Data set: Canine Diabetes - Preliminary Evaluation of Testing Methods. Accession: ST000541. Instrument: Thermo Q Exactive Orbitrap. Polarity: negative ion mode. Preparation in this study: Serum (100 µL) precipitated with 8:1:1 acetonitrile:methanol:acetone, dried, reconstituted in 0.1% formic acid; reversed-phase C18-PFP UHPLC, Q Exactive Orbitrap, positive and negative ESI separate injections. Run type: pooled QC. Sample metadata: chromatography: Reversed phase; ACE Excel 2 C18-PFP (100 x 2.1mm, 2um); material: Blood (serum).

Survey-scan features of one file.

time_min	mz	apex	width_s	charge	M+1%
9.23	187.3644	1.3e6	2	1	11
9.23	186.8269	1.0e6	2	-	-
9.23	429.1208	5.3e5	2	1	18
9.23	186.8357	5.8e5	2	-	-
9.23	204.0663	2.4e6	2	1	13
9.23	162.8389	8.3e5	4	-	-
9.24	271.0498	1.4e6	4	1	19
9.24	277.0665	6.4e5	2	1	8
9.30	165.0557	7.9e5	2	1	10
9.36	174.9560	4.7e6	131	-	-
9.38	199.0070	2.4e6	5	1	9
9.41	242.9433	6.0e5	45	-	-
9.41	164.9272	5.2e5	45	-	-
9.46	151.0400	5.0e5	2	1	8
9.52	243.1236	5.3e5	5	1	13
9.53	201.0227	6.0e5	4	1	9
9.54	173.1183	1.8e6	2	1	9
9.57	106.0409	7.5e5	1	1	5
9.57	88.9877	7.1e5	1	-	-
9.59	102.9566	4.9e5	45	-	-
9.60	88.9877	6.2e5	1	-	-
9.67	245.1393	4.5e7	3	1	14
9.67	313.1268	3.4e6	3	1	15
9.67	281.1159	1.2e6	3	1	15
9.67	383.1532	5.6e5	4	1	24
9.67	375.0971	6.1e5	3	1	16
9.69	159.1026	1.2e6	2	1	9
9.75	245.0489	2.4e6	5	1	11
9.77	245.1393	1.9e7	2	1	14
9.77	313.1269	1.6e6	2	1	15
9.82	213.1132	2.6e6	2	1	13
9.83	88.9877	7.4e5	5	-	-
9.85	201.1132	2.7e7	2	1	11
9.85	223.0950	2.7e6	2	1	12
9.85	285.0655	5.3e5	2	1	12
9.88	407.2074	1.0e6	2	1	23
9.96	168.1030	1.1e6	2	1	9
9.96	141.0495	2.0e6	3	1	8
9.98	205.0118	6.3e5	2	-	-
9.99	297.0378	8.4e5	1	1	16
9.99	137.0244	1.3e7	3	1	7
10.00	206.0458	3.6e7	2	1	11
10.00	280.1189	3.0e7	2	1	15
10.00	410.0767	5.9e5	3	1	19
10.00	338.0776	5.0e5	3	1	16
10.00	316.0956	4.8e5	2	1	18
10.01	348.1063	3.4e6	2	1	17
10.01	561.2451	1.9e6	2	1	31
10.01	583.2270	1.5e6	2	1	31
10.01	163.0401	8.1e5	2	1	7
10.01	119.0502	6.8e5	2	1	7
10.13	213.0227	7.4e5	5	1	10
10.13	235.0974	6.1e5	2	1	14
10.14	83.0246	7.6e5	56	-	-
10.19	259.1549	8.2e6	2	1	15
10.19	327.1424	6.8e5	2	1	15
10.27	259.1549	7.1e5	2	1	15
10.30	196.0250	2.4e6	9	1	9
10.34	259.1549	6.8e5	2	1	14
10.37	240.9788	8.2e5	5	1	8
10.37	345.1553	8.0e5	2	1	18
10.42	106.0409	1.7e6	61	1	5
10.44	215.1287	2.6e7	2	1	12
10.44	237.1107	2.7e6	2	1	12
10.44	229.0538	1.6e6	4	1	12
10.45	464.3017	6.8e5	2	1	30
10.47	449.2757	6.5e5	2	1	26
10.47	227.1289	1.2e6	2	1	12
10.55	242.1762	1.6e6	2	1	14
10.56	168.0302	6.3e5	8	1	8
10.59	449.2757	6.4e5	2	1	25
10.62	225.1496	9.5e5	2	1	15
10.64	448.3069	4.8e5	2	1	29
10.72	403.1286	5.9e5	2	1	19
10.72	331.1295	5.1e5	2	1	18
10.72	273.1707	6.6e7	2	1	16
10.72	341.1579	4.4e6	2	1	18
10.72	309.1473	1.8e6	2	1	17
10.73	359.1710	8.6e5	2	1	19
10.80	190.9284	6.8e5	233	-	-
10.81	367.1582	5.6e6	5	1	22
10.82	273.1707	1.4e6	2	1	16
10.86	359.1711	1.3e6	2	1	19
10.87	230.1396	8.7e6	2	1	12
10.88	156.0667	1.5e7	2	1	7
10.88	298.1270	1.7e6	2	1	14
10.88	273.1707	1.1e6	2	1	17
10.90	146.9386	4.8e5	257	-	-
10.95	329.2332	5.2e6	2	1	20
10.99	229.1443	1.3e6	2	1	13
11.00	373.1865	6.3e5	2	1	21
11.01	239.0924	5.2e6	2	1	14
11.01	369.1738	2.3e6	5	1	22
11.07	329.2332	5.7e6	2	1	20
11.08	241.1445	5.1e5	2	1	15
11.09	373.1866	1.0e6	4	1	21
11.21	169.0870	1.3e6	3	1	10
11.24	287.1863	1.2e6	2	1	16
11.24	213.0153	8.3e5	6	1	8
11.29	373.1866	5.4e5	2	1	19
11.30	448.3069	1.5e6	2	1	28
11.34	459.2601	6.7e5	2	1	26
11.39	387.2023	1.2e6	3	1	21
11.42	332.1114	3.2e6	2	1	18
11.42	190.0509	4.2e7	2	1	11
11.42	264.1240	2.6e7	2	1	16
11.42	529.2555	1.1e6	2	1	31
11.42	147.0451	9.3e5	2	1	8
11.42	551.2373	7.3e5	2	1	34
11.42	322.0826	5.5e5	2	1	14
11.44	568.2663	9.0e5	2	1	35
11.44	448.3068	9.3e5	2	1	28
11.45	303.1349	2.8e7	2	1	18
11.45	229.0617	2.2e7	2	1	13
11.45	607.2772	2.1e6	2	1	37
11.45	629.2591	6.8e5	2	1	44
11.45	361.0937	4.8e5	2	-	-
11.45	371.1222	3.0e6	2	1	19
11.51	243.1600	6.2e5	2	1	14
11.53	387.2024	5.7e6	2	1	21
11.53	409.1842	6.3e5	2	1	21
11.66	329.2332	4.2e6	4	1	20
11.74	301.2019	2.0e6	2	1	19
11.75	401.2178	4.6e6	2	1	22
11.75	423.2000	4.9e5	2	1	21
11.97	241.0870	1.0e6	2	1	17
12.05	437.2155	6.3e5	3	1	23
12.06	415.2336	6.0e6	3	1	24
12.11	293.1758	5.1e6	2	1	18
12.14	350.0273	9.7e5	2	1	17
12.15	267.1236	1.5e6	2	1	16
12.17	309.1706	1.0e6	2	1	18
12.37	429.2491	3.8e6	2	1	24
12.53	420.2504	1.5e6	2	1	24
12.56	512.2992	1.4e6	3	1	26
12.57	191.1077	5.0e5	3	1	13
12.60	239.1288	8.7e5	2	1	15
12.68	311.1864	9.8e5	2	1	18
12.70	443.2650	2.4e7	2	1	25
12.70	465.2467	2.0e6	2	1	27
12.70	412.9664	7.3e5	5	1	10
12.76	293.1758	9.2e6	2	1	19
12.76	361.1631	6.4e5	2	1	20
12.77	315.2538	9.8e5	2	1	21
12.80	538.3149	1.4e6	3	1	29
12.88	476.2782	1.1e6	2	1	26
12.91	500.2784	2.5e6	2	1	28
12.93	524.2782	8.2e5	2	1	33
12.95	315.2538	5.0e6	2	1	20
12.97	564.3304	3.6e6	3	1	30
12.97	163.8974	5.6e5	49	-	-
12.99	588.3305	2.0e6	2	1	31
13.03	457.2809	8.6e5	2	1	28
13.03	476.2781	2.9e6	2	1	27
13.04	500.2784	1.5e6	2	1	29
13.04	524.2781	6.6e5	2	1	29
13.05	526.3153	6.9e5	3	1	30
13.07	317.0584	5.3e5	2	1	19
13.10	265.1477	5.1e5	8	1	15
13.11	612.3306	6.6e5	3	1	36
13.11	588.3305	3.8e6	3	1	33
13.12	564.3305	1.5e7	3	1	30
13.12	173.9261	1.1e6	26	-	-
13.12	129.9364	7.8e5	17	-	-
13.12	632.3181	7.2e5	3	1	34
13.12	554.3020	5.5e5	3	1	32
13.12	636.2610	4.7e5	3	1	38
13.14	293.1758	8.0e5	3	1	18
13.31	194.0821	2.5e6	2	1	12
13.37	540.3303	7.1e6	3	1	29
13.37	471.2963	7.3e5	2	1	29
13.45	452.2783	1.4e6	3	1	24
13.45	160.9354	5.4e5	23	-	-
13.46	590.3462	1.2e6	3	1	32
13.53	277.1444	1.3e6	2	1	17
13.54	608.3180	1.0e6	5	-	-
13.55	530.3024	9.6e5	4	1	27
13.55	480.3042	5.0e5	4	1	29
13.55	540.3305	3.8e7	4	1	29
13.56	612.2609	1.4e6	4	1	38
13.59	566.3462	8.9e5	3	1	31
13.63	478.2939	1.3e6	2	1	26
13.71	311.1685	4.8e5	27	1	21
13.75	566.3461	7.8e6	4	1	30
13.75	638.2767	5.2e5	4	1	44
13.77	106.0409	1.7e6	4	-	-
13.89	165.0407	6.3e5	3	-	-
13.98	221.1545	1.1e6	2	1	16
14.08	554.3462	6.9e5	4	1	29
14.13	160.9354	6.5e5	62	-	-
14.14	106.0409	2.1e6	8	1	7
14.20	233.1545	1.1e6	2	1	17
14.31	827.5641	1.2e6	107	-	-
14.31	802.5605	5.4e5	120	-	-
14.32	239.0675	1.1e6	2	1	10
14.33	828.5707	5.6e5	114	-	-
14.37	826.5607	2.4e6	106	-	-
14.44	299.2589	8.5e5	2	1	20
14.45	568.3618	1.6e6	4	1	28
14.48	480.3095	1.6e6	3	1	27
14.57	299.2590	6.7e5	2	1	19
14.58	699.4325	5.3e5	2	1	40
14.59	106.0409	2.7e6	2	-	-
14.59	83.0246	4.7e5	8	-	-
14.64	568.3617	1.2e7	4	1	30
14.64	640.2923	1.2e6	5	1	38
14.64	636.3494	5.0e5	5	1	31
14.80	830.5914	5.9e5	113	-	-
14.80	852.5763	1.3e6	114	-	-
14.81	239.0594	8.6e5	3	-	-
14.89	853.5797	6.8e5	111	-	-
14.94	106.0409	3.2e6	2	1	6
15.05	83.0246	5.0e5	2	1	4
15.24	250.1447	1.4e6	2	1	16
15.28	855.5949	9.8e5	137	-	-
15.32	854.5913	1.9e6	137	-	-
15.38	106.0409	3.6e6	2	-	-
15.49	118.9268	1.2e6	201	-	-
15.67	239.0594	7.7e5	3	-	-
15.74	327.2327	8.0e5	3	1	25
15.79	116.9285	4.4e7	203	-	-
15.79	144.9234	7.2e6	226	-	-
15.79	100.9334	7.2e6	204	-	-
15.79	117.9286	5.1e6	203	-	-
15.79	101.9335	9.4e5	204	-	-
15.85	134.8946	5.1e6	43	-	-
15.85	135.8947	5.9e5	38	-	-
15.87	136.8915	1.7e6	36	-	-
15.88	216.8535	1.2e6	140	-	-
15.96	114.9342	2.3e6	203	-	-
15.97	303.2328	1.4e6	3	1	24
15.99	83.0246	6.2e5	4	-	-
16.02	106.0409	3.9e6	2	1	6
16.02	107.0361	4.8e5	20	1	5
16.04	339.2326	9.4e5	3	1	28
16.22	379.1579	5.5e5	3	1	30
16.22	115.9208	1.2e6	206	-	-
16.22	279.2327	8.2e5	3	1	18
16.22	145.9233	8.0e5	205	-	-
16.24	184.9158	7.3e5	140	-	-
16.69	313.0784	5.5e5	4	1	27
16.85	828.5757	9.1e5	37	-	-
16.86	149.9944	5.4e5	115	-	-
16.87	135.9709	8.8e5	97	1	3
16.87	136.8628	7.8e5	28	-	-
16.87	100.9606	5.5e5	118	-	-
16.87	134.8654	2.2e6	27	-	-
16.87	132.8679	2.1e6	31	-	-
16.88	803.5641	1.2e6	32	-	-
16.91	146.9231	1.1e6	259	-	-
16.92	112.9856	8.0e6	467	1	2
16.92	192.9286	9.6e5	208	1	5
16.93	802.5607	2.5e6	32	-	-
17.02	92.0250	9.6e6	4	1	4
17.02	110.0359	5.5e6	2	1	5
17.02	107.0361	4.0e6	3	1	4
17.02	108.0202	2.3e6	4	-	-
17.02	149.0467	1.6e6	2	-	-
17.02	99.0197	1.4e6	2	-	-
17.02	124.0152	1.1e6	2	1	4
17.02	135.0312	9.3e5	3	1	5
17.02	123.0313	8.8e5	2	1	4
17.02	107.0440	8.0e5	2	-	-
17.02	174.0420	8.0e5	2	-	-
17.02	121.0519	7.2e5	2	-	-
17.02	133.0156	7.1e5	2	1	3
17.02	124.0516	7.0e5	2	1	6
17.02	109.0280	6.0e5	2	-	-
17.02	160.0629	5.5e5	2	1	8
17.02	117.0207	6.9e6	4	1	6
17.02	119.0363	1.2e6	3	1	6
17.02	107.0124	8.1e5	3	-	-
17.02	144.0318	6.0e5	4	-	-
17.02	131.0363	2.3e7	2	1	6
17.02	122.0360	5.4e6	3	1	5
17.02	133.0519	3.8e6	2	1	6
17.02	130.0285	3.2e6	2	-	-
17.02	147.0312	2.3e6	2	1	4
17.02	170.0472	2.1e6	2	-	-
17.02	158.0471	2.0e6	3	-	-
17.02	172.0628	1.9e6	2	-	-
17.02	134.0360	1.6e6	4	-	-
17.02	120.0566	1.5e6	2	1	7
17.02	120.0441	1.2e6	2	1	6
17.02	161.0468	9.7e5	2	1	4
17.02	159.0675	9.4e5	3	1	7
17.02	184.0628	9.0e5	3	-	-
17.02	146.0473	8.2e5	3	1	6
17.02	147.0675	7.8e5	2	1	9
17.02	132.0441	7.4e5	2	-	-
17.02	134.0598	7.4e5	2	1	7
17.02	197.0580	7.0e5	2	-	-
17.02	136.0515	6.5e5	2	1	8
17.02	150.0308	5.6e5	4	-	-
17.02	158.0601	5.1e5	4	-	-
17.03	83.0246	2.3e7	2	1	3
17.03	106.0409	1.5e7	2	-	-
17.03	90.0094	8.0e6	5	1	4
17.03	145.0519	4.2e6	2	1	7
17.03	120.0204	4.0e6	5	1	5
17.03	121.0281	1.6e6	5	-	-
17.03	82.0168	8.8e5	2	-	-
17.03	80.0011	6.7e5	5	-	-
17.03	105.0331	3.2e6	4	-	-
17.03	119.0488	2.8e6	2	1	6
17.03	144.0441	2.7e6	4	-	-
17.03	132.0566	1.0e6	4	-	-
17.03	95.0247	9.2e5	4	1	5
17.03	108.0565	6.9e5	2	1	8
17.03	118.0410	4.7e6	5	-	-
17.04	143.0363	2.7e6	4	-	-
17.04	104.0252	1.9e6	5	-	-
17.04	156.0316	1.5e6	4	1	4
17.04	116.0254	1.2e7	5	1	6
17.04	141.0207	4.6e6	2	1	5
17.04	130.0410	3.8e6	5	-	-
17.04	155.0363	2.9e6	2	1	5
17.04	157.0518	2.1e6	4	1	4
17.04	129.0333	2.1e6	3	1	8
17.04	118.0047	1.9e6	2	1	6
17.04	132.0204	1.8e6	2	1	6
17.04	128.0130	1.6e6	2	1	6
17.04	119.0251	1.6e6	3	-	-
17.04	142.0159	1.4e6	4	1	7
17.04	107.0249	1.2e6	4	-	-
17.04	167.0362	1.1e6	3	-	-
17.04	144.0203	1.1e6	3	-	-
17.04	154.0285	1.1e6	3	-	-
17.04	102.0096	1.0e6	3	-	-
17.04	169.0520	9.4e5	3	-	-
17.04	142.0285	9.1e5	3	-	-
17.04	182.0472	8.7e5	4	-	-
17.04	168.0317	8.5e5	2	-	-
17.04	146.0360	8.4e5	2	-	-
17.04	165.0206	8.1e5	2	-	-
17.04	159.0312	7.4e5	4	-	-
17.04	168.0442	6.9e5	3	-	-
17.04	158.0362	6.7e5	2	-	-
17.04	132.0320	6.6e5	4	1	5
17.04	154.0411	6.5e5	3	-	-
17.04	166.0160	6.3e5	2	-	-
17.04	181.0520	6.1e5	3	-	-
17.04	121.0044	6.0e5	4	-	-
17.04	180.0317	5.8e5	2	-	-
17.04	104.0126	5.1e5	5	-	-
17.04	169.0399	5.0e5	4	-	-
17.04	194.0472	4.8e5	2	-	-
17.04	129.0208	4.7e5	4	-	-
17.04	114.0098	3.2e6	3	1	8
17.04	103.0174	2.5e6	5	1	5
17.04	140.0254	2.4e6	3	-	-
17.04	128.0255	1.8e6	4	1	7
17.04	142.0409	1.8e6	3	-	-
17.04	91.0298	1.7e6	5	-	-
17.04	115.0302	1.6e6	4	-	-
17.04	93.0091	1.5e6	5	1	4
17.04	127.0177	9.8e5	4	1	9
17.04	144.0565	7.0e5	4	-	-
17.05	88.0062	5.5e5	1	-	-
17.05	124.0278	7.4e5	6	1	7
17.06	89.0141	4.5e6	4	-	-
17.06	117.0331	1.1e6	6	-	-
17.06	113.0145	1.1e6	4	1	8
17.06	79.0296	6.0e5	5	-	-
17.07	88.0063	6.2e5	1	-	-
